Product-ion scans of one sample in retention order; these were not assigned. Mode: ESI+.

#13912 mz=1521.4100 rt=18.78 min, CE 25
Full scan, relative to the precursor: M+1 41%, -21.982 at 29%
-----
- 403.353 (18)
- 404.356 (6)
- 771.697 (100)
- 772.701 (100)
- 797.711 (8)
- 798.720 (8)
-----

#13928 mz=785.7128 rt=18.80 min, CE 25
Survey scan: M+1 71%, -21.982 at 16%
-----
- 95.086 (1)
- 184.073 (6)
- 369.350 (1)
- 417.369 (10)
- 785.713 (100)
-----

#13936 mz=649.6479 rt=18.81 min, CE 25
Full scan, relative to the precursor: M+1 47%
-----
- 81.070 (11)
- 83.086 (8)
- 85.102 (100)
- 95.086 (15)
- 97.101 (8)
- 99.117 (20)
- 109.101 (12)
- 111.117 (7)
- 113.133 (10)
- 121.101 (7)
- 123.117 (6)
- 127.148 (7)
- 135.117 (10)
- 141.163 (6)
- 147.117 (7)
- 149.132 (9)
- 161.132 (10)
- 163.148 (6)
- 175.148 (8)
- 201.163 (7)
- 367.335 (9)
- 649.645 (94)
-----

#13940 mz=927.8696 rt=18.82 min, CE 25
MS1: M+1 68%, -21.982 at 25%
-----
- 85.101 (1)
- 537.523 (1)
- 559.505 (1)
- 649.650 (1)
- 927.869 (100)
-----

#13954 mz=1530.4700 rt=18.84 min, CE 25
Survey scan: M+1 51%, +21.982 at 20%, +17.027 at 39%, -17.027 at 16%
-----
- 81.070 (4)
- 95.086 (4)
- 135.117 (9)
- 147.116 (10)
- 161.132 (8)
- 175.148 (6)
- 189.164 (5)
- 243.211 (5)
- 369.351 (100)
- 370.354 (40)
- 381.352 (7)
-----

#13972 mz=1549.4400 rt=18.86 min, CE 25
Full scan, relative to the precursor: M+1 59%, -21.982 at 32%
-----
- 417.369 (24)
- 418.372 (8)
- 785.712 (100)
- 786.716 (100)
-----

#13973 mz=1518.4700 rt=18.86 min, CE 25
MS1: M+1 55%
-----
- 135.117 (8)
- 147.117 (10)
- 149.132 (4)
- 161.132 (10)
- 175.148 (5)
- 243.210 (5)
- 369.351 (100)
- 370.354 (35)
-----

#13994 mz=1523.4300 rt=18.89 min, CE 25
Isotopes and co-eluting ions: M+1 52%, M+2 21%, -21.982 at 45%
-----
- 417.369 (23)
- 418.372 (8)
- 759.697 (11)
- 760.700 (11)
- 785.712 (93)
- 786.716 (100)
-----

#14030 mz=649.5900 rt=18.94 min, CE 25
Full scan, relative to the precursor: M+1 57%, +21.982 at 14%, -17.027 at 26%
-----
- 81.070 (12)
- 85.102 (23)
- 95.086 (17)
- 107.086 (6)
- 109.101 (15)
- 121.101 (10)
- 123.117 (8)
- 135.117 (15)
- 147.117 (10)
- 149.132 (11)
- 159.116 (7)
- 161.132 (14)
- 163.148 (9)
- 175.148 (11)
- 189.163 (8)
- 201.163 (9)
- 203.179 (6)
- 215.179 (9)
- 243.210 (7)
- 257.226 (8)
- 367.335 (13)
- 649.583 (100)
-----

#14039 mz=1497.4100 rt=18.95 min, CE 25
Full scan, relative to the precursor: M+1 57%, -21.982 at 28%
-----
- 369.351 (4)
- 391.354 (30)
- 392.357 (9)
- 759.697 (100)
- 760.700 (100)
-----

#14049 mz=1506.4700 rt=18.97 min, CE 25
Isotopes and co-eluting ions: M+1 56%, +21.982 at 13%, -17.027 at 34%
-----
- 95.086 (5)
- 109.101 (4)
- 135.117 (9)
- 147.117 (11)
- 149.132 (4)
- 161.132 (9)
- 175.148 (5)
- 189.163 (5)
- 233.226 (4)
- 243.210 (5)
- 287.271 (5)
- 301.288 (8)
- 369.351 (100)
- 370.354 (35)
- 383.365 (24)
- 384.370 (11)
-----

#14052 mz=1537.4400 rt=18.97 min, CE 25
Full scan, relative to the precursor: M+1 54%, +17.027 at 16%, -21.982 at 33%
-----
- 391.357 (7)
- 417.369 (6)
- 431.385 (5)
- 759.695 (19)
- 760.702 (19)
- 773.708 (5)
- 785.714 (16)
- 786.715 (16)
- 799.728 (96)
- 800.732 (100)
-----

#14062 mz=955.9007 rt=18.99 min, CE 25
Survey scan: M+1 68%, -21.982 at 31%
-----
- 85.101 (1)
- 537.524 (1)
- 565.555 (1)
- 677.679 (1)
- 955.899 (100)
-----

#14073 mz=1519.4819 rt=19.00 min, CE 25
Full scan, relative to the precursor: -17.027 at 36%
-----
- 95.086 (5)
- 109.101 (6)
- 135.117 (8)
- 147.117 (9)
- 149.132 (6)
- 161.132 (10)
- 175.147 (6)
- 189.163 (4)
- 243.209 (6)
- 287.274 (6)
- 301.288 (9)
- 369.351 (100)
- 383.366 (27)
-----

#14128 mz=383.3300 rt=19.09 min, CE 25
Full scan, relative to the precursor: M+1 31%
-----
- 81.070 (7)
- 83.086 (2)
- 95.086 (6)
- 97.101 (3)
- 109.101 (4)
- 111.117 (2)
- 121.101 (2)
- 123.117 (3)
- 135.117 (2)
- 149.132 (2)
- 161.132 (2)
- 163.148 (3)
- 175.148 (3)
- 189.164 (3)
- 217.195 (2)
- 229.195 (3)
- 247.242 (2)
- 271.241 (2)
- 287.272 (3)
- 301.288 (8)
- 313.288 (4)
- 383.325 (100)
-----

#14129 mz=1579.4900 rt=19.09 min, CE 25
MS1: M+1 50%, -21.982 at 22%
-----
- 445.400 (21)
- 446.407 (7)
- 787.727 (15)
- 788.728 (13)
- 813.744 (93)
- 814.747 (100)
-----

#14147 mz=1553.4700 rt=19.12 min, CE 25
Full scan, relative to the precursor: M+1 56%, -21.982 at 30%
-----
- 419.385 (27)
- 420.389 (8)
- 787.728 (100)
- 788.732 (100)
-----

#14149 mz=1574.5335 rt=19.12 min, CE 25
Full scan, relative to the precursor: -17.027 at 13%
-----
- 135.117 (10)
- 147.117 (8)
- 149.133 (6)
- 161.132 (14)
- 175.148 (4)
- 189.164 (5)
- 203.179 (5)
- 243.211 (6)
- 287.272 (5)
- 369.351 (100)
- 370.354 (36)
-----

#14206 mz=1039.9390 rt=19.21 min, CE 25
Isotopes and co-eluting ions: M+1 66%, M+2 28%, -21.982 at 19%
-----
- 95.086 (1)
- 184.073 (1)
- 214.109 (1)
- 305.244 (1)
- 417.370 (1)
- 645.558 (4)
- 670.568 (1)
- 671.574 (11)
- 673.590 (2)
- 755.673 (1)
- 757.679 (4)
- 783.704 (1)
- 1039.936 (100)
-----

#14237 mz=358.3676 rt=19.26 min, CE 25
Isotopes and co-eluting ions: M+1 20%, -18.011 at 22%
-----
- 80.948 (1)
- 82.945 (1)
- 90.977 (1)
- 96.922 (2)
- 107.085 (1)
- 107.967 (1)
- 164.921 (1)
- 340.355 (1)
- 358.367 (100)
-----

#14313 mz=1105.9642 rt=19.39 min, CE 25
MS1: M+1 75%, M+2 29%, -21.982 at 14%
-----
- 737.619 (33)
- 1105.963 (100)
-----

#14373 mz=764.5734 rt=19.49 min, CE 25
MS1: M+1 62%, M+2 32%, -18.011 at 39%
-----
- 102.128 (100)
- 184.073 (6)
- 467.410 (4)
-----

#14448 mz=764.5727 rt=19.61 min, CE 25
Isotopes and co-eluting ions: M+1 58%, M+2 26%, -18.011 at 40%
-----
- 102.128 (100)
- 184.073 (5)
-----

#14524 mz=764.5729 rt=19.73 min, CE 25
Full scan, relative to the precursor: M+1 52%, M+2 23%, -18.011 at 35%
-----
- 102.128 (100)
-----

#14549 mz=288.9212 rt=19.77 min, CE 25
-----
- 80.948 (4)
- 90.977 (100)
- 127.039 (7)
- 220.934 (62)
- 271.167 (6)
-----

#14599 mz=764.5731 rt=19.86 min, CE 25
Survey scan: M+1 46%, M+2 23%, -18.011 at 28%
-----
- 102.128 (100)
- 184.073 (5)
- 467.409 (4)
-----

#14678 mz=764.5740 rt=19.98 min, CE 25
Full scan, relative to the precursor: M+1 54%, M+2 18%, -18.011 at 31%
-----
- 102.128 (100)
- 213.813 (5)
- 467.408 (4)
-----

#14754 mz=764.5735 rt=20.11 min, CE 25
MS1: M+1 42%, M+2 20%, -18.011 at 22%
-----
- 102.128 (100)
-----

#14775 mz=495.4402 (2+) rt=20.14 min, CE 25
-----
- 80.948 (3)
- 81.070 (7)
- 83.086 (6)
- 85.102 (8)
- 95.086 (14)
- 97.101 (4)
- 109.101 (11)
- 111.117 (3)
- 123.117 (4)
- 137.133 (2)
- 183.174 (8)
- 211.205 (4)
- 216.923 (4)
- 239.237 (5)
- 318.791 (6)
- 336.803 (12)
- 377.842 (2)
- 383.140 (12)
- 436.891 (4)
- 439.203 (32)
- 440.205 (3)
- 495.440 (100)
-----

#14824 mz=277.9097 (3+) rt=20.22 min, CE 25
-----
- 80.948 (4)
- 90.977 (100)
- 107.967 (4)
-----

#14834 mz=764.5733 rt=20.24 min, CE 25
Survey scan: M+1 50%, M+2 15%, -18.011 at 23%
-----
- 102.128 (100)
-----

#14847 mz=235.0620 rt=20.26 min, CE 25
-----
- 81.070 (17)
- 82.945 (8)
- 90.977 (12)
- 93.070 (11)
- 95.086 (24)
- 98.919 (55)
- 107.086 (12)
- 107.967 (21)
- 109.101 (20)
- 119.086 (15)
- 121.101 (23)
- 123.117 (9)
- 133.101 (19)
- 135.116 (16)
- 147.117 (14)
- 149.132 (9)
- 161.132 (15)
- 175.148 (12)
- 189.163 (9)
- 217.159 (12)
- 217.195 (100)
- 218.110 (46)
-----

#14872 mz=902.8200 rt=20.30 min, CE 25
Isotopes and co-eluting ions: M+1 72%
-----
- 81.070 (4)
- 95.086 (6)
- 97.101 (4)
- 135.116 (4)
- 265.252 (8)
- 603.534 (100)
-----

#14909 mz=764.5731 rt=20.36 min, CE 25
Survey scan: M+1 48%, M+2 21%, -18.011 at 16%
-----
- 102.128 (100)
- 467.408 (5)
-----

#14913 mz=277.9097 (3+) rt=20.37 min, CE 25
-----
- 80.948 (4)
- 90.977 (100)
-----

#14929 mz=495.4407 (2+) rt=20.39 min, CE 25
-----
- 81.070 (6)
- 83.086 (6)
- 85.102 (9)
- 95.086 (15)
- 97.101 (4)
- 109.101 (11)
- 123.117 (5)
- 183.174 (10)
- 211.206 (3)
- 216.922 (4)
- 239.237 (6)
- 318.792 (12)
- 319.801 (4)
- 327.078 (3)
- 336.801 (16)
- 377.839 (4)
- 378.849 (3)
- 383.139 (13)
- 395.851 (5)
- 436.890 (6)
- 439.202 (29)
- 495.440 (100)
-----

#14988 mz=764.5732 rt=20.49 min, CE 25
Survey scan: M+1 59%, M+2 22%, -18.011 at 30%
-----
- 102.128 (100)
-----

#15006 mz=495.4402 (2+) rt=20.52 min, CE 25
-----
- 81.070 (6)
- 83.086 (5)
- 85.102 (7)
- 95.086 (15)
- 97.101 (5)
- 109.101 (12)
- 123.117 (5)
- 137.133 (2)
- 183.174 (8)
- 211.206 (4)
- 216.922 (5)
- 239.237 (3)
- 318.791 (12)
- 319.799 (4)
- 327.078 (3)
- 336.802 (17)
- 377.841 (3)
- 383.140 (13)
- 395.852 (5)
- 436.890 (5)
- 439.203 (31)
- 495.440 (100)
-----

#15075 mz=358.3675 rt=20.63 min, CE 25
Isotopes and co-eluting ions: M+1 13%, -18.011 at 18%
-----
- 80.948 (1)
- 81.070 (1)
- 88.076 (1)
- 90.978 (1)
- 96.922 (3)
- 155.853 (1)
- 177.012 (1)
- 213.826 (2)
- 231.273 (1)
- 298.876 (1)
- 321.965 (1)
- 340.356 (1)
- 358.367 (100)
-----

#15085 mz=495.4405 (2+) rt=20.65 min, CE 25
-----
- 81.070 (7)
- 83.086 (6)
- 85.102 (7)
- 95.086 (15)
- 97.101 (4)
- 109.101 (9)
- 123.117 (7)
- 183.174 (9)
- 211.206 (4)
- 216.923 (5)
- 239.237 (5)
- 318.792 (15)
- 319.799 (4)
- 327.079 (3)
- 336.802 (24)
- 369.801 (3)
- 377.842 (4)
- 383.139 (13)
- 395.850 (5)
- 436.893 (6)
- 439.203 (33)
- 495.441 (100)
-----

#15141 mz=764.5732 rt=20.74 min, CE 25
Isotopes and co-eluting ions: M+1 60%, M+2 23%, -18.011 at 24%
-----
- 102.128 (100)
- 467.409 (4)
-----

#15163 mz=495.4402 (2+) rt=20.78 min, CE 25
-----
- 81.070 (7)
- 83.086 (6)
- 85.102 (8)
- 90.977 (3)
- 95.086 (13)
- 97.101 (3)
- 109.101 (12)
- 123.117 (4)
- 183.174 (11)
- 211.206 (4)
- 216.922 (5)
- 239.237 (5)
- 318.791 (19)
- 319.799 (6)
- 336.802 (29)
- 369.800 (3)
- 377.841 (6)
- 383.139 (13)
- 395.852 (9)
- 436.891 (12)
- 439.203 (34)
- 495.440 (100)
-----

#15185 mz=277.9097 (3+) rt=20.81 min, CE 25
-----
- 80.948 (4)
- 90.977 (100)
-----

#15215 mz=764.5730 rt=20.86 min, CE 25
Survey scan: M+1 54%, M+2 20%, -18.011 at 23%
-----
- 102.128 (100)
-----

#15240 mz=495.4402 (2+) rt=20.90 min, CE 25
-----
- 81.070 (7)
- 83.086 (7)
- 85.102 (8)
- 90.977 (4)
- 95.086 (15)
- 97.101 (4)
- 109.101 (12)
- 123.117 (5)
- 183.174 (10)
- 211.205 (5)
- 216.922 (7)
- 239.237 (5)
- 318.792 (18)
- 319.800 (4)
- 336.802 (24)
- 377.840 (4)
- 383.139 (13)
- 395.852 (7)
- 436.890 (10)
- 439.203 (34)
- 454.901 (3)
- 495.440 (100)
-----

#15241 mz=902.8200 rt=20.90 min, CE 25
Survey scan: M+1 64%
-----
- 81.070 (5)
- 83.086 (4)
- 95.086 (5)
- 109.101 (5)
- 265.252 (9)
- 603.533 (100)
-----

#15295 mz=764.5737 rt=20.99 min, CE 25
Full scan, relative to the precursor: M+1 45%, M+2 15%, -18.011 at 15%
-----
- 102.128 (100)
- 467.407 (4)
-----

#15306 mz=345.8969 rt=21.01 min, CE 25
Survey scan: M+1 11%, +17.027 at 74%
-----
- 80.948 (4)
- 90.977 (100)
- 158.963 (6)
- 277.909 (13)
-----

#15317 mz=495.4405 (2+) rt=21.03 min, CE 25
-----
- 81.070 (6)
- 83.086 (5)
- 85.101 (9)
- 90.977 (4)
- 95.086 (14)
- 97.102 (6)
- 109.101 (11)
- 123.116 (4)
- 183.174 (8)
- 216.923 (7)
- 239.235 (5)
- 318.792 (19)
- 319.800 (6)
- 336.802 (33)
- 377.843 (6)
- 378.849 (3)
- 383.139 (15)
- 395.850 (9)
- 436.891 (14)
- 439.203 (32)
- 440.207 (3)
- 495.440 (100)
-----

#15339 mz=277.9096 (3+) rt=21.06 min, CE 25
-----
- 90.977 (100)
-----

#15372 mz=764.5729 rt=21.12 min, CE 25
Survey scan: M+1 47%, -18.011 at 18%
-----
- 102.128 (100)
- 467.407 (4)
-----

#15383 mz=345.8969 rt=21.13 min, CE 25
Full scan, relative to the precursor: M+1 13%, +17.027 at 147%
-----
- 90.977 (100)
- 158.964 (5)
- 277.909 (13)
-----

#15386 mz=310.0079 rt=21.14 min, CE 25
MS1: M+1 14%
-----
- 90.977 (100)
- 174.013 (12)
- 250.177 (4)
- 265.252 (12)
-----

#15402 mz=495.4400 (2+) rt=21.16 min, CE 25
-----
- 81.070 (7)
- 83.086 (7)
- 85.101 (7)
- 90.977 (5)
- 95.086 (15)
- 97.101 (4)
- 109.101 (12)
- 123.117 (5)
- 183.174 (9)
- 216.922 (9)
- 226.951 (3)
- 239.237 (4)
- 318.791 (15)
- 319.799 (4)
- 336.802 (21)
- 377.841 (4)
- 378.850 (4)
- 383.139 (13)
- 395.852 (5)
- 436.889 (7)
- 439.202 (28)
- 495.440 (100)
-----

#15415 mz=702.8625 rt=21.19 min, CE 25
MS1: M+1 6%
-----
- 90.977 (5)
- 158.964 (13)
- 184.073 (4)
- 226.951 (100)
- 294.938 (7)
- 362.925 (23)
- 430.913 (8)
-----

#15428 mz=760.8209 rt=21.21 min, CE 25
-----
- 184.073 (100)
- 216.922 (14)
- 226.951 (25)
- 352.897 (11)
- 420.884 (7)
-----

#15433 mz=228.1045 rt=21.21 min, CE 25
-----
- 90.977 (20)
- 91.980 (10)
- 92.981 (1)
- 95.085 (1)
- 106.065 (1)
- 158.963 (2)
- 159.967 (3)
- 175.148 (2)
- 186.058 (4)
- 228.104 (100)
-----

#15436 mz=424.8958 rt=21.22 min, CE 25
-----
- 90.977 (52)
- 220.934 (100)
- 288.921 (72)
- 357.147 (8)
-----

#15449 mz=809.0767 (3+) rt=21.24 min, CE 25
-----
- 140.143 (100)
- 141.146 (8)
- 226.951 (10)
- 626.517 (4)
- 809.074 (36)
- 1074.474 (7)
- 1143.552 (32)
- 1144.045 (57)
- 1144.537 (32)
- 1145.032 (11)
-----

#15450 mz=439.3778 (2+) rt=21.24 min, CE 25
-----
- 81.070 (11)
- 83.086 (6)
- 85.102 (10)
- 90.977 (8)
- 95.086 (20)
- 97.101 (4)
- 102.128 (8)
- 109.101 (13)
- 123.117 (4)
- 127.111 (5)
- 155.143 (6)
- 158.963 (5)
- 183.174 (19)
- 192.940 (4)
- 211.205 (4)
- 218.919 (5)
- 226.952 (4)
- 260.927 (3)
- 327.079 (3)
- 371.161 (9)
- 383.140 (6)
- 439.382 (100)
-----

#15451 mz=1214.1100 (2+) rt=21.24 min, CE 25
-----
- 90.977 (6)
- 106.951 (3)
- 140.143 (64)
- 141.146 (8)
- 158.964 (8)
- 226.951 (20)
- 242.925 (5)
- 362.925 (4)
- 430.915 (3)
- 1144.051 (9)
- 1144.540 (7)
- 1145.044 (4)
- 1214.112 (100)
-----

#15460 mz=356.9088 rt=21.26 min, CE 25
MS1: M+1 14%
-----
- 90.977 (51)
- 220.934 (100)
- 288.921 (43)
-----

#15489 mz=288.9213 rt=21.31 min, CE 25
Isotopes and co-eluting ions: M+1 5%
-----
- 90.977 (100)
- 220.934 (59)
-----

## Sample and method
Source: Homo sapiens
Instrument: ABI Sciex 6600 TripleTOF
Genotype: circLARP2 knockout
Strain: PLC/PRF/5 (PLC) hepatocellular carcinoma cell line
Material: Cultured cells
Sample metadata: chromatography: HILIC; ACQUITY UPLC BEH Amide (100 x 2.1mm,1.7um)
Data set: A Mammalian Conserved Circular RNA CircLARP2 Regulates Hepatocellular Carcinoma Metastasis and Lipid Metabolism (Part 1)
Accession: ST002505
